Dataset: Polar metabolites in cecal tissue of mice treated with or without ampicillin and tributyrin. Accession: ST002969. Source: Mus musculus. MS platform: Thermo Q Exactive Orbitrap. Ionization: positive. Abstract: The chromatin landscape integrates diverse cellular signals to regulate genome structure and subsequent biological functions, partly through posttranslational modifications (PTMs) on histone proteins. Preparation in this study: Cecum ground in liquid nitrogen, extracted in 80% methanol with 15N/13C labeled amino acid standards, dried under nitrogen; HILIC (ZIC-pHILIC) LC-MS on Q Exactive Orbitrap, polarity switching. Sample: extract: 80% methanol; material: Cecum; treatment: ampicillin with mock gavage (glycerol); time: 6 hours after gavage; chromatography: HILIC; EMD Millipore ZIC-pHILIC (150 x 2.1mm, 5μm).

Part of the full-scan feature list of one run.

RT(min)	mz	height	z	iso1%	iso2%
12.89	820.736	9.4e4	3	138	-
12.89	679.261	8.1e4	-	-	-
12.92	86.096	6.6e5	-	-	-
12.92	245.114	2.8e5	-	-	-
12.92	469.198	6.8e5	1	16	5
12.92	446.159	4.8e5	1	18	-
12.92	748.283	2.7e5	1	28	-
12.92	486.222	2.0e5	-	-	-
12.92	545.181	1.1e5	-	-	-
12.92	537.698	9.8e4	-	-	-
12.92	440.061	7.9e4	-	-	-
12.92	451.188	7.6e4	-	-	-
12.95	58.065	6.7e5	-	-	-
12.95	166.053	5.9e5	-	-	-
12.95	98.984	4.2e5	-	-	-
12.95	361.087	3.6e5	-	-	-
12.95	59.073	2.9e5	-	-	-
12.95	71.073	2.8e5	-	-	-
12.95	71.072	1.6e5	-	-	-
12.95	783.300	4.8e5	2	74	-
12.95	665.746	3.4e5	2	47	-
12.95	662.737	3.2e5	2	41	-
12.95	673.733	2.4e5	1	25	-
12.95	802.284	2.1e5	-	-	-
12.95	534.186	2.0e5	2	48	-
12.95	791.288	1.7e5	2	71	-
12.95	593.190	1.4e5	1	27	-
12.95	627.172	1.2e5	1	22	-
12.95	619.187	1.2e5	1	22	-
12.95	794.799	9.8e4	-	-	-
12.95	674.234	9.1e4	2	67	-
12.95	658.742	7.9e4	-	-	-
12.95	726.300	7.7e4	-	-	-
12.95	802.786	7.0e4	-	-	-
12.95	840.291	6.9e4	-	-	-
12.95	455.192	6.5e4	-	-	-
12.98	283.110	9.0e5	-	-	-
12.98	58.064	4.5e5	-	-	-
12.98	780.302	6.6e4	1	40	-
13.02	668.264	8.5e5	1	23	6
13.02	522.202	5.2e5	-	-	-
13.02	541.208	1.3e5	-	-	-
13.02	600.267	8.5e4	-	-	-
13.02	457.111	7.8e4	-	-	-
13.04	59.072	3.0e5	-	-	-
13.05	487.199	7.3e5	1	20	-
13.05	684.238	1.6e5	1	32	14
13.05	463.181	1.4e5	2	42	-
13.05	799.333	9.4e4	-	-	-
13.07	57.045	8.8e5	-	-	-
13.07	79.021	6.6e5	-	-	-
13.08	786.164	5.9e5	1	36	8
13.08	744.301	1.2e5	1	40	-
13.08	580.286	6.7e4	1	25	-
13.11	493.153	2.2e5	1	17	-
13.11	618.268	1.2e5	-	-	-
13.14	782.388	2.6e5	1	25	8
13.14	542.233	2.6e5	1	19	4
13.14	673.301	1.3e5	1	24	-
13.14	689.274	6.5e4	1	25	-
13.16	249.156	5.8e5	-	-	-
13.19	115.050	7.0e5	-	-	-
13.19	87.055	4.0e5	-	-	-
13.20	804.369	7.7e4	1	35	-
13.23	656.355	2.3e5	1	24	6
13.23	787.424	1.5e5	1	31	7
13.23	754.374	1.4e5	1	38	11
13.23	825.380	1.0e5	1	35	15
13.23	509.181	9.3e4	1	19	-
13.26	120.065	7.3e5	-	-	-
13.26	264.143	5.8e5	-	-	-
13.26	588.111	1.3e5	1	21	-
13.26	678.337	1.2e5	1	24	5
13.26	809.406	1.1e5	1	34	-
13.26	547.269	6.4e4	-	-	-
13.32	170.033	8.4e5	-	-	-
13.32	154.059	7.1e5	-	-	-
13.32	274.092	4.7e5	-	-	-
13.35	343.165	8.5e5	-	-	-
13.35	231.099	4.2e5	-	-	-
13.42	241.129	3.7e5	-	-	-
13.42	132.126	3.7e5	-	-	-
13.42	247.129	2.6e5	-	-	-
13.42	164.029	2.1e5	-	-	-
13.42	202.082	1.9e5	-	-	-
13.42	471.192	7.1e4	1	22	-
13.42	450.214	6.6e4	1	18	-
13.45	91.052	5.8e5	-	-	-
13.45	365.105	3.6e5	-	-	-
13.45	84.044	3.2e5	-	-	-
13.45	381.079	2.3e5	-	-	-
13.45	58.065	1.4e5	-	-	-
13.45	538.176	1.1e5	1	23	9
13.45	615.250	9.2e4	1	27	9
13.48	56.050	5.6e5	-	-	-
13.48	107.065	4.4e5	-	-	-
13.48	250.051	3.5e5	-	-	-
13.48	177.102	2.8e5	-	-	-
13.48	161.092	2.8e5	-	-	-
13.48	194.118	2.7e5	-	-	-
13.48	286.140	1.7e5	-	-	-
13.48	151.097	1.2e5	-	-	-
13.49	593.267	1.6e5	1	31	6
13.49	565.156	9.5e4	1	31	10
13.49	631.223	7.7e4	1	28	10
13.49	590.210	7.6e4	1	25	-
13.51	229.118	8.7e5	-	-	-
13.51	78.067	2.9e5	-	-	-
13.51	121.062	2.6e5	-	-	-
13.51	395.095	2.6e5	-	-	-
13.51	191.111	1.8e5	-	-	-
13.51	188.128	1.8e5	-	-	-
13.51	167.013	1.4e5	-	-	-
13.51	140.082	1.3e5	-	-	-
13.51	147.089	1.3e5	-	-	-
13.51	158.118	1.1e5	-	-	-
13.51	328.186	1.0e5	-	-	-
13.52	476.198	3.1e5	1	20	4
13.54	140.034	7.8e5	-	-	-
13.54	178.059	7.4e5	-	-	-
13.54	88.112	4.5e5	-	-	-
13.54	144.982	3.1e5	-	-	-
13.54	122.081	2.7e5	-	-	-
13.54	151.035	2.0e5	-	-	-
13.54	72.081	1.8e5	-	-	-
13.54	188.092	1.6e5	-	-	-
13.54	147.113	1.4e5	-	-	-
13.54	146.980	1.4e5	-	-	-
13.54	124.073	1.2e5	-	-	-
13.54	115.086	8.5e4	-	-	-
13.54	97.076	6.9e4	-	-	-
13.54	98.060	6.5e4	-	-	-
13.55	446.188	2.6e5	1	20	-
13.55	735.254	1.9e5	1	28	8
13.55	534.192	7.0e4	1	20	10
13.57	176.092	4.9e5	-	-	-
13.57	95.060	3.8e5	-	-	-
13.57	180.087	2.8e5	-	-	-
13.57	269.040	2.8e5	-	-	-
13.57	236.113	1.5e5	-	-	-
13.57	172.116	1.4e5	-	-	-
13.57	158.084	1.3e5	-	-	-
13.57	81.044	1.2e5	-	-	-
13.57	81.033	1.1e5	-	-	-
13.57	261.056	1.1e5	-	-	-
13.57	170.092	8.9e4	-	-	-
13.57	174.113	8.9e4	-	-	-
13.57	156.139	7.0e4	-	-	-
13.61	132.102	6.4e5	1	8	-
13.61	357.139	1.4e5	-	-	-
13.61	100.039	9.0e4	-	-	-
13.61	171.149	8.1e4	-	-	-
13.61	93.045	7.8e4	-	-	-
13.64	160.108	3.3e5	-	-	-
13.64	195.086	2.5e5	-	-	-
13.64	344.091	1.8e5	-	-	-
13.64	58.065	1.5e5	-	-	-
13.64	218.102	1.2e5	-	-	-
13.64	285.014	1.1e5	-	-	-
13.64	302.087	9.2e4	-	-	-
13.64	204.123	8.8e4	-	-	-
13.64	103.050	8.5e4	-	-	-
13.64	343.209	8.0e4	-	-	-
13.64	572.196	2.1e5	1	25	9
13.64	622.789	6.9e4	2	64	-
13.67	111.075	3.4e5	-	-	-
13.67	199.083	2.3e5	-	-	-
13.67	202.180	2.3e5	-	-	-
13.67	200.067	2.0e5	-	-	-
13.67	192.087	1.9e5	-	-	-
13.67	230.186	1.9e5	-	-	-
13.67	146.081	1.8e5	-	-	-
13.67	361.068	1.7e5	-	-	-
13.67	173.021	1.4e5	-	-	-
13.67	286.601	1.3e5	-	-	-
13.67	367.164	1.2e5	-	-	-
13.67	89.079	1.1e5	-	-	-
13.67	166.086	1.1e5	-	-	-
13.67	98.984	9.7e4	-	-	-
13.67	139.050	9.2e4	-	-	-
13.67	187.070	8.3e4	-	-	-
13.67	115.123	8.1e4	-	-	-
13.67	101.115	8.0e4	-	-	-
13.67	367.066	7.4e4	-	-	-
13.67	177.123	6.7e4	-	-	-
13.68	810.134	1.9e5	1	27	10
13.70	130.159	3.9e5	-	-	-
13.70	82.052	2.7e5	-	-	-
13.70	323.127	2.0e5	-	-	-
13.70	361.172	1.8e5	-	-	-
13.70	89.071	1.7e5	-	-	-
13.70	298.097	1.5e5	-	-	-
13.70	117.102	1.2e5	-	-	-
13.70	126.055	9.8e4	-	-	-
13.70	113.090	9.6e4	-	-	-
13.70	150.058	9.6e4	-	-	-
13.70	60.056	6.5e4	-	-	-
13.70	127.050	6.4e4	-	-	-
13.71	440.177	6.6e4	-	-	-
13.73	239.139	7.1e5	-	-	-
13.73	162.076	5.7e5	-	-	-
13.73	164.085	4.4e5	-	-	-
13.73	259.092	2.5e5	-	-	-
13.73	106.086	2.3e5	-	-	-
13.73	185.056	1.7e5	-	-	-
13.73	286.151	1.6e5	-	-	-
13.73	304.161	1.6e5	-	-	-
13.73	368.061	1.1e5	-	-	-
13.73	156.014	7.6e4	-	-	-
13.73	402.040	7.0e4	-	-	-
13.73	113.071	6.8e4	-	-	-
13.77	266.160	6.8e5	-	-	-
13.77	118.079	5.0e5	-	-	-
13.77	83.060	4.1e5	-	-	-
13.77	276.196	3.6e5	-	-	-
13.77	264.108	2.0e5	-	-	-
13.77	124.087	1.8e5	-	-	-
13.77	348.129	1.7e5	-	-	-
13.77	244.191	1.3e5	-	-	-
13.77	366.064	1.2e5	-	-	-
13.77	99.055	1.1e5	-	-	-
13.77	261.108	1.0e5	-	-	-
13.77	155.107	9.9e4	-	-	-
13.77	235.093	7.6e4	-	-	-
13.77	278.124	7.2e4	-	-	-
13.77	194.102	7.0e4	-	-	-
13.80	282.118	7.1e5	1	13	-
13.80	92.016	4.7e5	-	-	-
13.80	328.114	3.2e5	-	-	-
13.80	365.105	2.7e5	-	-	-
13.80	224.113	1.7e5	-	-	-
13.80	381.079	1.5e5	-	-	-
13.80	164.091	1.5e5	-	-	-
13.80	81.045	1.2e5	-	-	-
13.80	240.142	1.1e5	-	-	-
13.80	358.106	1.1e5	-	-	-
13.80	308.091	1.1e5	-	-	-
13.80	346.161	1.1e5	-	-	-
13.80	84.056	1.1e5	-	-	-
13.80	118.122	9.9e4	-	-	-
13.80	158.154	8.1e4	-	-	-
13.80	111.068	7.9e4	-	-	-
13.80	713.068	6.5e4	-	-	-
13.83	88.112	5.1e5	-	-	-
13.83	238.092	5.1e5	-	-	-
13.83	111.055	3.8e5	-	-	-
13.83	184.073	3.4e5	-	-	-
13.83	360.150	3.2e5	-	-	-
13.83	61.040	2.7e5	-	-	-
13.83	296.116	2.3e5	-	-	-
13.83	220.082	1.6e5	-	-	-
13.83	206.102	1.6e5	-	-	-
13.83	228.098	1.5e5	-	-	-
13.83	245.113	1.4e5	-	-	-
13.83	234.108	1.3e5	-	-	-
13.83	161.129	1.1e5	-	-	-
13.83	219.098	1.1e5	-	-	-
13.83	117.066	1.0e5	-	-	-
13.83	232.082	9.0e4	-	-	-
13.83	342.140	9.0e4	-	-	-
13.83	226.180	8.6e4	-	-	-
13.83	163.060	8.4e4	-	-	-
13.83	127.039	8.3e4	-	-	-
13.83	231.109	8.1e4	-	-	-
13.83	172.097	8.0e4	-	-	-
13.83	374.204	7.9e4	-	-	-
13.83	265.112	7.2e4	-	-	-
13.83	290.135	7.1e4	-	-	-
13.83	175.108	6.9e4	-	-	-
13.86	386.165	6.8e5	1	15	-
13.86	264.119	2.5e5	-	-	-
13.86	229.130	1.3e5	-	-	-
13.86	191.164	1.1e5	-	-	-
13.86	253.122	9.9e4	-	-	-
13.86	100.050	9.7e4	-	-	-
13.86	70.065	9.0e4	-	-	-
13.86	272.113	7.8e4	-	-	-
13.86	256.166	7.2e4	-	-	-
13.86	68.049	6.6e4	-	-	-
13.86	127.087	6.5e4	-	-	-
13.87	556.262	9.0e4	1	28	-
13.89	128.070	2.4e5	-	-	-
13.89	106.075	1.4e5	-	-	-
13.89	105.068	1.3e5	-	-	-
13.89	214.099	8.8e4	-	-	-
13.89	144.066	8.6e4	-	-	-
13.89	315.158	8.5e4	-	-	-
13.90	773.078	3.9e5	1	20	29
13.92	100.076	6.2e5	-	-	-
13.92	190.119	5.8e5	-	-	-
13.92	69.033	3.3e5	-	-	-
13.92	276.119	3.0e5	-	-	-
13.92	72.044	1.7e5	-	-	-
13.92	265.092	1.3e5	-	-	-
13.92	258.145	1.3e5	-	-	-
13.92	289.049	1.0e5	-	-	-
13.92	332.075	9.3e4	-	-	-
13.92	288.121	7.0e4	-	-	-
13.92	97.028	6.8e4	-	-	-
13.92	246.181	6.4e4	-	-	-
13.93	528.242	1.7e5	2	48	-
13.93	458.237	6.7e4	2	41	-
13.96	300.129	4.6e5	-	-	-
13.96	374.166	2.9e5	-	-	-
13.96	361.183	2.3e5	-	-	-
13.96	161.092	2.3e5	-	-	-
13.96	150.112	1.6e5	-	-	-
13.96	127.015	1.1e5	-	-	-
13.96	478.140	9.4e4	1	18	-
13.99	342.166	4.6e5	-	-	-
13.99	158.118	1.1e5	-	-	-
13.99	113.034	6.9e4	-	-	-
14.02	101.060	2.8e5	-	-	-
14.02	274.092	2.1e5	-	-	-
14.02	292.103	1.8e5	-	-	-
14.02	124.039	1.6e5	-	-	-
14.02	84.081	1.5e5	-	-	-
14.02	70.065	1.1e5	-	-	-
14.02	96.044	1.0e5	-	-	-
14.05	310.113	5.0e5	-	-	-
14.05	64.969	1.0e5	-	-	-
14.06	482.154	2.0e5	1	18	-
14.08	127.019	8.6e5	-	-	-
14.08	131.047	3.1e5	-	-	-
14.08	168.044	2.8e5	-	-	-
14.08	145.044	2.7e5	-	-	-
14.08	148.004	2.7e5	-	-	-
14.08	60.045	2.3e5	-	-	-
14.08	147.134	2.2e5	-	-	-
14.08	172.080	1.9e5	-	-	-
14.08	126.067	1.8e5	-	-	-
14.08	350.102	1.2e5	-	-	-
14.09	768.122	1.3e5	1	49	26
14.11	177.095	3.4e5	-	-	-
14.11	378.047	3.1e5	-	-	-
14.11	119.090	3.0e5	-	-	-
14.11	80.964	2.3e5	-	-	-
14.11	393.078	1.7e5	-	-	-
14.11	80.049	1.4e5	-	-	-
14.11	75.031	1.3e5	-	-	-
14.12	522.121	6.7e5	1	14	12
14.12	647.135	3.0e5	1	19	17
14.12	518.093	2.3e5	1	13	19
14.12	772.150	1.7e5	1	24	26
14.12	688.588	1.2e5	1	60	16
14.12	813.603	8.4e4	2	49	-
14.12	697.102	8.4e4	1	67	35
14.12	759.608	8.3e4	1	64	24
14.14	125.976	1.7e5	-	-	-
14.15	467.144	9.9e4	1	17	-
14.18	144.048	2.9e5	-	-	-
14.18	203.114	1.8e5	-	-	-
14.18	488.199	6.8e4	1	23	-
14.21	56.050	4.2e5	-	-	-
14.21	704.841	7.9e4	2	64	-
14.24	189.087	6.7e5	-	-	-
14.24	187.144	4.8e5	-	-	-
14.24	342.129	2.5e5	-	-	-
14.24	145.108	1.8e5	-	-	-
14.24	358.164	1.5e5	-	-	-
14.24	147.019	1.5e5	-	-	-
14.24	191.164	1.4e5	-	-	-
14.24	139.050	6.6e4	-	-	-
14.27	124.087	2.0e5	-	-	-
14.27	241.155	1.5e5	-	-	-
14.27	91.058	1.1e5	-	-	-
14.27	268.093	8.9e4	-	-	-
14.27	247.140	8.3e4	-	-	-
14.30	115.069	4.8e5	-	-	-
14.30	255.098	3.7e5	-	-	-
14.30	101.115	9.7e4	-	-	-
14.30	195.123	8.3e4	-	-	-
14.30	121.069	7.8e4	-	-	-
14.30	101.107	6.5e4	-	-	-
14.33	309.129	3.6e5	-	-	-
14.33	150.112	1.3e5	-	-	-
14.33	58.065	1.1e5	-	-	-
14.33	89.079	1.1e5	-	-	-
14.33	232.093	1.1e5	-	-	-
14.33	137.046	8.9e4	-	-	-
14.33	170.081	7.6e4	-	-	-
14.33	265.112	6.8e4	-	-	-
14.33	103.061	6.6e4	-	-	-
14.37	304.150	2.9e5	-	-	-
14.37	102.091	2.5e5	-	-	-
14.37	146.980	2.0e5	-	-	-
14.37	201.054	2.0e5	-	-	-
14.37	119.058	1.6e5	-	-	-
14.37	101.034	1.6e5	-	-	-
14.37	220.118	9.8e4	-	-	-
14.37	100.050	8.4e4	-	-	-
14.37	259.129	7.3e4	-	-	-
14.37	139.119	6.6e4	-	-	-
14.37	773.078	4.4e5	1	20	27
14.37	523.049	1.9e5	1	11	15
14.37	664.786	1.2e5	2	78	-
14.37	539.023	8.4e4	1	13	22
14.37	758.135	8.0e4	1	20	25
14.40	409.182	2.4e5	-	-	-
14.40	216.087	1.8e5	-	-	-
